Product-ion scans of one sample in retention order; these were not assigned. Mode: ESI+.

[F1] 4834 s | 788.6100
184.047:100%
603.624:25%
647.657:21%
729.537:18%
745.601:13%
770.740:11%
531.531:11%
771.744:11%
559.697:9%
703.570:7%
545.787:6%
746.533:6%
607.574:6%
769.750:6%
546.523:5%
517.373:5%
491.488:4%
185.087:4%
753.646:4%
648.702:4%
505.433:4%
273.251:3%
671.636:3%
361.219:3%
482.304:3%
504.489:3%
731.639:3%
484.319:3%
730.599:3%
459.264:3%
211.163:3%
701.841:3%
727.844:3%
519.546:2%
532.629:2%
700.323:2%

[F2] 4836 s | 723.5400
599.624:100%
705.683:23%
597.416:19%
706.531:14%
625.702:12%
577.722:10%
364.344:9%
617.995:8%
596.392:6%
708.548:6%
424.295:5%
664.611:5%
231.198:4%
575.690:4%
470.665:4%
683.579:4%
538.585:4%
465.485:3%
539.374:3%
661.252:3%
576.530:3%
569.963:3%
677.785:3%
452.834:3%
411.298:3%
681.511:2%
429.458:2%
463.504:2%
573.689:2%
493.136:2%
481.442:2%
638.554:2%
615.244:2%
393.219:2%
457.748:2%
663.441:2%

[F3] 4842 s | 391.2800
149.023:100%
294.315:20%
133.086:14%
167.033:6%
284.971:5%
276.978:5%
161.814:5%
161.158:5%
105.047:5%
233.741:5%

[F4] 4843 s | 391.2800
149.000:100%
279.153:75%
261.114:65%
195.126:58%
373.306:27%
167.054:22%
177.096:20%
285.300:13%
347.321:13%
257.194:12%
294.343:11%
309.249:11%
275.251:8%
150.043:7%
329.299:7%
333.259:7%
374.281:6%
151.123:5%
241.302:5%
175.108:5%
382.377:5%
271.778:4%
331.272:4%
111.139:4%
251.048:4%
349.323:4%
345.271:3%
276.866:3%
112.037:3%
363.284:3%
314.262:3%
354.238:3%
137.159:2%
199.197:2%
385.088:2%

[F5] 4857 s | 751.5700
733.647:100%
365.293:75%
364.317:63%
390.363:57%
627.645:37%
391.338:25%
388.357:24%
387.299:22%
299.129:19%
716.987:16%
677.503:16%
708.684:15%
694.600:13%
709.598:13%
533.324:12%
345.163:12%
645.586:11%
605.574:11%
392.365:11%
477.337:11%
663.996:11%
728.673:10%
291.047:10%
511.364:10%
508.537:10%
629.608:9%
270.250:9%
735.393:9%
693.757:9%
518.415:8%
507.521:8%
614.964:7%
592.410:7%
575.482:7%
255.187:7%
497.410:7%

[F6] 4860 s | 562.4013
544.572:100%
545.698:17%
532.002:12%
312.336:10%
477.202:9%
326.268:9%
279.873:9%
519.341:7%
526.455:7%
309.358:7%
460.414:7%
238.262:7%
439.304:6%
447.318:6%
459.387:6%
263.318:6%
325.251:5%
220.095:5%
478.516:5%
420.494:5%
182.182:5%
502.251:5%
382.753:5%
492.702:5%
446.670:5%
413.215:5%
317.087:4%
516.474:4%
235.254:4%
503.579:4%
305.833:4%
219.277:4%
390.248:4%
437.184:4%
457.116:4%
521.151:4%

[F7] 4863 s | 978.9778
705.996:100%
834.921:94%
948.948:75%
934.494:74%
925.679:73%
375.385:71%
961.918:66%
904.499:66%
309.273:65%
828.705:64%
414.423:52%
566.670:51%
893.755:51%
551.748:48%
894.643:46%
659.617:45%
956.293:45%
677.811:44%
849.866:42%
937.214:39%
692.130:38%
704.914:38%
697.700:36%
815.815:35%
641.626:32%
919.604:31%
621.703:30%
719.806:30%
329.267:29%
843.957:28%
339.184:27%
760.462:23%
706.776:22%
960.532:21%
943.583:20%
597.639:20%

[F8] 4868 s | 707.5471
184.013:100%
689.591:50%
581.384:34%
185.106:24%
583.726:12%
690.707:11%
647.700:10%
186.065:9%
580.407:8%
451.405:7%
561.593:6%
571.250:6%
273.245:6%
665.201:6%
688.725:6%
266.246:5%
514.417:5%
595.456:5%
411.285:5%
588.758:5%
609.574:4%
567.843:4%
357.261:4%
408.457:4%
283.335:4%
486.391:4%
651.539:4%
250.264:3%
282.353:3%
375.437:3%
351.329:3%
686.272:3%
548.552:3%
524.638:3%
425.329:3%
539.376:3%

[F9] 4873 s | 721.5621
184.073:100%
343.055:16%
469.194:12%
185.076:11%
313.772:7%
497.548:7%
706.038:6%
207.866:6%
332.737:6%
312.261:6%
234.949:6%
101.857:6%
191.059:6%
278.237:5%
141.173:5%

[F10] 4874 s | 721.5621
595.371:100%
183.990:28%
661.678:22%
606.498:21%
469.287:14%
703.548:11%
597.469:11%
685.774:8%
710.211:7%
691.801:5%
704.644:4%
596.481:4%
578.633:3%
582.652:3%
590.842:3%
185.126:3%
531.986:3%
591.554:3%
537.665:3%
717.309:3%
465.234:3%
282.914:2%
409.319:2%
632.681:2%
226.235:2%
662.527:2%
463.412:2%
684.626:2%
470.457:2%
656.655:2%
583.558:2%

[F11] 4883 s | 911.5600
651.584:100%
283.019:36%
629.713:16%
650.632:10%
628.710:4%
649.649:4%
287.060:4%
669.639:4%
284.005:3%
627.526:3%
509.388:2%
826.775:2%

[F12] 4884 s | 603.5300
265.212:100%
341.276:85%
321.366:21%
247.174:20%
333.146:17%
585.521:16%
267.298:15%
529.568:15%
319.314:13%
339.390:13%
135.136:13%
586.641:13%
547.526:12%
305.162:11%
567.533:10%
263.265:8%
266.245:7%
303.356:7%
347.370:7%
361.065:6%
245.231:6%
587.244:6%
445.293:5%
489.405:5%
410.265:5%
151.140:5%
491.547:4%
255.256:4%
177.215:4%
367.355:4%
543.436:4%
502.364:4%
596.026:3%
175.222:3%
195.194:3%
473.228:3%

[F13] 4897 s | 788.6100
184.006:100%
603.580:27%
729.429:17%
770.773:10%
531.444:9%
647.667:9%
745.594:8%
771.710:8%
185.126:7%
746.602:6%
607.395:5%
559.621:5%
606.596:5%
532.513:4%
186.103:4%
475.426:4%
463.312:4%
675.718:3%
460.184:3%
517.505:3%
313.258:3%
705.027:3%
545.643:3%
537.530:3%
648.688:3%
665.545:3%
769.667:2%
753.699:2%
546.534:2%
405.101:2%
757.988:2%

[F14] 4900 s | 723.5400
599.535:100%
705.567:19%
664.651:13%
625.724:10%
706.480:10%
577.541:8%
597.586:7%
596.445:6%
555.611:4%
663.595:4%
603.803:4%
367.355:4%
485.331:3%
364.345:3%
704.532:3%
444.836:3%
173.104:3%
608.785:3%
342.282:3%
497.430:3%
349.287:3%
386.353:2%
587.173:2%
405.431:2%
249.284:2%
517.593:2%
559.716:2%
661.536:2%

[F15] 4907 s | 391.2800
279.113:100%
148.997:91%
261.091:77%
195.180:42%
373.355:25%
285.327:21%
347.428:17%
177.153:16%
167.121:13%
309.254:11%
257.283:9%
349.275:6%
374.216:5%
107.120:5%
335.188:5%
355.431:5%
241.227:5%
147.156:4%
251.074:4%
364.300:4%
258.966:4%
345.276:4%
305.264:4%
315.305:3%
249.182:3%
275.185:3%
252.961:2%
219.034:2%
321.369:2%
149.900:2%

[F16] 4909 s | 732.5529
184.019:100%
715.535:15%
714.589:9%
591.666:9%
634.660:4%
647.529:3%
704.685:2%
297.305:2%
364.270:2%
394.417:2%

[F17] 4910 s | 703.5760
184.024:100%
685.682:20%
364.351:10%
686.606:8%
365.341:8%
695.701:6%
605.668:3%
184.886:3%
419.355:2%
383.678:2%

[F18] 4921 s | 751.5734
390.284:100%
364.365:85%
388.398:78%
733.699:77%
365.271:76%
387.414:48%
610.703:43%
733.028:40%
391.329:36%
628.170:33%
480.483:31%
393.344:31%
508.544:30%
392.242:28%
716.333:25%
627.384:25%
734.615:24%
615.552:22%
362.333:19%
479.326:19%
265.207:16%
361.294:15%
365.934:15%
522.342:14%
534.408:14%
690.673:13%
494.566:12%
327.915:11%
463.238:11%
523.492:11%
714.608:11%
483.335:11%
231.226:11%
269.786:10%
363.226:10%
709.591:10%

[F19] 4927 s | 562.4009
544.582:100%
545.463:60%
502.454:28%
553.897:27%
255.292:24%
478.484:23%
526.559:19%
280.872:18%
527.544:17%
298.345:15%
517.042:14%
543.935:13%
336.415:12%
282.351:12%
419.397:11%
294.357:10%
333.258:10%
340.308:9%
485.492:8%
283.209:8%
250.137:8%
477.401:8%
325.349:8%
324.373:8%
393.253:7%
427.157:7%
204.188:7%
264.312:7%
279.310:7%
371.306:7%
438.505:7%
326.326:6%
398.410:6%
424.746:6%
363.088:6%
338.722:6%

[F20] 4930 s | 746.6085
184.020:100%
605.704:90%
703.636:53%
729.372:12%
728.275:7%
604.889:5%
704.573:4%
737.769:3%
603.624:2%
661.736:2%
615.577:2%

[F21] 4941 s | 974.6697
838.758:100%
843.675:62%
857.620:60%
710.591:51%
690.737:39%
932.861:37%
889.851:32%
605.752:31%
821.700:29%
747.833:28%
867.383:27%
633.050:26%
854.925:25%
874.202:24%
627.608:24%
629.606:23%
606.621:22%
577.521:22%
917.097:22%
617.514:21%
915.675:20%
287.318:19%
887.631:17%
865.000:16%
958.179:15%
858.521:13%
637.535:13%
452.275:12%
528.734:12%
701.781:12%
914.821:12%
757.621:11%
715.880:11%
709.689:11%
957.117:10%
856.632:10%

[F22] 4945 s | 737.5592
263.217:100%
719.646:84%
720.690:68%
621.563:61%
613.581:52%
475.469:37%
466.509:31%
708.006:30%
473.251:22%
601.669:22%
625.573:19%
695.332:19%
664.581:16%
329.384:16%
304.190:16%
415.089:16%
451.675:15%
492.524:15%
611.437:15%
614.777:14%
397.453:14%
602.505:14%
687.863:13%
691.310:13%
303.358:13%
499.446:12%
593.612:12%
440.283:11%
430.286:11%
401.133:11%
210.961:10%
385.108:10%
676.691:10%
408.272:10%
203.180:10%
718.987:10%

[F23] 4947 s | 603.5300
265.200:100%
341.405:86%
333.298:27%
585.510:26%
321.336:26%
247.295:24%
339.346:22%
529.554:16%
263.248:14%
319.314:12%
445.308:10%
586.563:9%
473.505:9%
313.328:7%
531.450:6%
521.347:6%
467.367:5%
165.191:5%
280.865:5%
267.337:5%
519.352:4%
163.112:4%
312.283:4%
502.559:4%
248.135:4%
245.254:4%
177.100:3%
153.091:3%
320.311:3%
266.155:3%
367.359:3%
219.210:3%
568.324:3%
530.760:3%
571.546:3%
483.765:3%

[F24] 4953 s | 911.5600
651.572:100%
282.961:33%
629.562:14%
650.635:12%
893.520:6%
669.649:4%
649.566:4%
627.543:3%
264.824:3%
284.139:2%
628.672:2%
626.420:2%
683.720:2%

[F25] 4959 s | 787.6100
184.079:100%
559.601:25%
606.475:23%
185.016:15%
674.525:14%
532.484:13%
545.510:12%
647.560:11%
576.088:11%
770.666:10%
573.606:8%
768.905:7%
727.104:7%
506.386:7%
729.443:6%
264.205:6%
522.426:6%
531.533:6%
523.543:5%
517.487:5%
587.571:5%
560.454:5%
769.685:5%
657.361:5%
210.941:5%
633.634:5%
578.591:4%
504.367:4%
448.776:4%
533.578:4%
615.866:4%
470.425:3%
579.785:3%
537.798:3%
509.539:3%
605.149:3%

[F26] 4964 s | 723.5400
599.599:100%
705.489:22%
625.636:15%
706.503:13%
364.431:9%
597.480:8%
249.290:7%
365.380:7%
664.579:7%
359.304:6%
596.614:6%
577.569:5%
328.223:4%
467.403:4%
687.632:4%
663.489:4%
587.332:4%
693.563:4%
608.467:3%
619.518:3%
242.180:3%
357.415:3%
161.161:3%
386.094:3%
184.026:3%
425.406:2%
707.117:2%
464.891:2%
580.613:2%
453.151:2%
309.283:2%

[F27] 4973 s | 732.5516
184.008:100%
714.645:14%
715.557:7%
591.580:7%
468.329:3%
393.661:2%
634.699:2%

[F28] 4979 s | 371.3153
259.143:100%
241.183:34%
128.990:32%
147.072:29%
355.012:10%
111.092:3%
177.144:3%

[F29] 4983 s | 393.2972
375.402:100%
281.247:97%
322.343:28%
357.302:26%
239.246:24%
333.399:24%
376.256:20%
349.364:15%
168.056:13%
347.307:11%
323.329:11%
295.322:11%
237.096:10%
337.356:10%
194.853:8%
366.252:8%
279.189:8%
345.105:8%
175.032:7%
111.075:7%
155.853:6%
384.186:6%
339.286:4%
365.342:4%
276.207:4%
297.185:3%
319.372:3%
227.262:3%
133.108:3%
223.156:3%
351.373:3%
313.274:3%

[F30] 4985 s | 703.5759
184.009:100%
685.743:19%
365.291:8%
364.315:7%
686.700:5%
393.357:3%
339.362:3%
605.714:2%
568.200:2%
587.585:2%

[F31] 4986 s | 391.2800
149.023:100%
133.087:17%
294.315:13%
195.122:12%
167.035:11%
121.024:7%
268.314:7%
361.949:7%
108.968:7%
236.251:6%
150.135:6%
186.956:6%
358.763:6%
311.321:6%
120.069:6%
316.359:5%
164.869:5%

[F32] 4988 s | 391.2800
279.086:100%
148.952:70%
261.109:66%
113.086:56%
195.135:49%
373.387:26%
309.206:21%
167.010:17%
285.313:16%
133.095:14%
355.234:11%
294.347:10%
331.289:9%
257.309:8%
177.162:8%
329.358:7%
372.734:6%
374.224:6%
247.120:5%
265.068:5%
275.082:4%
89.116:4%
387.129:3%
345.180:2%
317.359:2%
139.014:2%
127.111:2%
280.888:2%

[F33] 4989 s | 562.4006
544.580:100%
545.566:31%
280.331:12%
553.040:10%
502.886:10%
475.404:10%
237.260:9%
426.292:8%
504.508:7%
489.424:7%
223.084:6%
255.270:6%
281.284:6%
478.471:5%
527.334:5%
526.591:5%
502.244:5%
340.181:5%
178.154:5%
256.203:5%
264.163:4%
520.379:4%
401.439:4%
477.513:4%
246.263:4%
248.906:4%
384.358:4%
166.056:4%
341.226:4%
509.961:4%
247.192:3%
554.132:3%
392.438:3%
420.321:3%
353.303:3%
506.780:3%

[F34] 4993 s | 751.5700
733.749:100%
627.607:60%
364.252:57%
390.370:55%
365.344:47%
269.709:30%
693.628:23%
734.639:22%
362.339:20%
391.259:19%
578.664:18%
386.425:17%
387.315:15%
361.312:15%
525.533:15%
708.722:13%
392.359:12%
664.615:12%
241.164:11%
497.567:11%
521.643:11%
663.987:10%
678.413:10%
625.605:10%
493.753:10%
692.443:10%
651.131:9%
466.193:9%
609.103:9%
508.664:9%
631.650:9%
506.565:9%
173.998:8%
272.758:8%
547.695:7%
673.318:7%

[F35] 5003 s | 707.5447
184.009:100%
689.501:25%
583.489:19%
678.196:18%
580.497:17%
185.095:17%
581.522:14%
691.087:13%
648.610:10%
186.133:10%
469.491:10%
561.623:10%
679.765:9%
664.842:9%
497.432:8%
628.265:7%
646.751:6%
566.659:6%
399.213:6%
582.266:6%
690.323:5%
595.471:5%
454.187:5%
269.287:4%
356.289:4%
651.716:4%
395.338:4%
407.224:4%
465.324:4%
571.416:4%
592.587:4%
515.349:4%
553.715:3%
587.997:3%
251.086:3%
421.464:3%

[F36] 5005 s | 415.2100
119.044:100%
295.114:26%
397.355:11%
277.258:10%
127.026:6%
279.186:6%
151.103:4%
398.263:3%
247.068:3%
117.114:3%
259.178:3%
373.300:3%
357.365:2%
133.110:2%

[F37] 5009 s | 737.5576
263.308:100%
719.829:79%
613.523:34%
720.726:33%
475.463:22%
494.539:18%
480.497:17%
601.636:16%
555.426:15%
717.339:15%
520.431:14%
515.587:14%
563.488:14%
323.331:13%
681.695:13%
601.014:13%
653.492:13%
319.289:12%
625.676:11%
709.758:11%
702.841:11%
466.493:10%
678.538:10%
588.104:9%
676.692:9%
591.631:9%
695.160:9%
679.674:9%
457.427:8%
573.925:8%
311.318:8%
701.879:7%
548.405:7%
552.369:7%
219.188:7%
177.171:7%

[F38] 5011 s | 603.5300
341.315:100%
265.248:94%
529.573:33%
585.636:33%
333.257:32%
321.200:28%
586.622:27%
247.257:23%
339.359:22%
319.309:18%
305.213:14%
547.477:14%
245.260:11%
263.269:11%
163.182:11%
473.380:11%
553.593:11%
269.222:11%
511.545:9%
165.074:8%
322.069:7%
519.288:7%
267.274:6%
389.473:6%
575.733:6%
291.328:6%
161.196:5%
262.173:5%
203.189:5%
445.264:5%
349.422:4%
249.274:4%
219.226:4%
323.291:4%
456.386:4%
137.130:4%

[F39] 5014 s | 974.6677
956.661:100%
703.744:69%
931.586:51%
627.399:48%
692.562:45%
701.865:41%
966.184:38%
957.833:36%
843.612:34%
838.772:30%
704.774:30%
303.049:28%
645.338:24%
243.253:24%
837.219:23%
663.759:23%
915.574:21%
783.500:21%
653.650:21%
710.724:20%
887.667:20%
718.007:19%
854.517:16%
632.178:15%
339.095:14%
792.426:12%
927.163:11%
675.746:11%
700.741:10%
889.938:9%

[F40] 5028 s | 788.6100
183.999:100%
603.584:26%
647.512:16%
729.669:14%
771.686:14%
770.611:13%
745.579:11%
607.450:7%
531.534:6%
534.430:5%
532.507:5%
185.043:5%
506.504:4%
604.918:4%
728.736:4%
730.696:4%
533.399:4%
545.572:4%
703.723:3%
460.500:3%
491.402:3%
586.511:3%
746.297:3%
504.457:3%
605.749:3%
577.788:3%
637.381:3%
676.927:2%
701.469:2%
423.329:2%
493.598:2%
700.500:2%
186.165:2%
587.776:2%
753.612:2%
665.528:2%

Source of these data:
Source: Homo sapiens
Mass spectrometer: LTQ Orbitrap Velos
Preparation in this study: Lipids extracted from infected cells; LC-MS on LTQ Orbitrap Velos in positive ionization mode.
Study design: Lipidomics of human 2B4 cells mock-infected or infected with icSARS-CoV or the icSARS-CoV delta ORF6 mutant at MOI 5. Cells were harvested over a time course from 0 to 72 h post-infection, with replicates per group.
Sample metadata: strain: 2B4; treatment: icSARS-CoV delta ORF6 mutant infection; time: 48 h post-infection; dose: MOI 5; method: lipidomics, positive ionization, LTQ Orbitrap Velos; material: cells
Title: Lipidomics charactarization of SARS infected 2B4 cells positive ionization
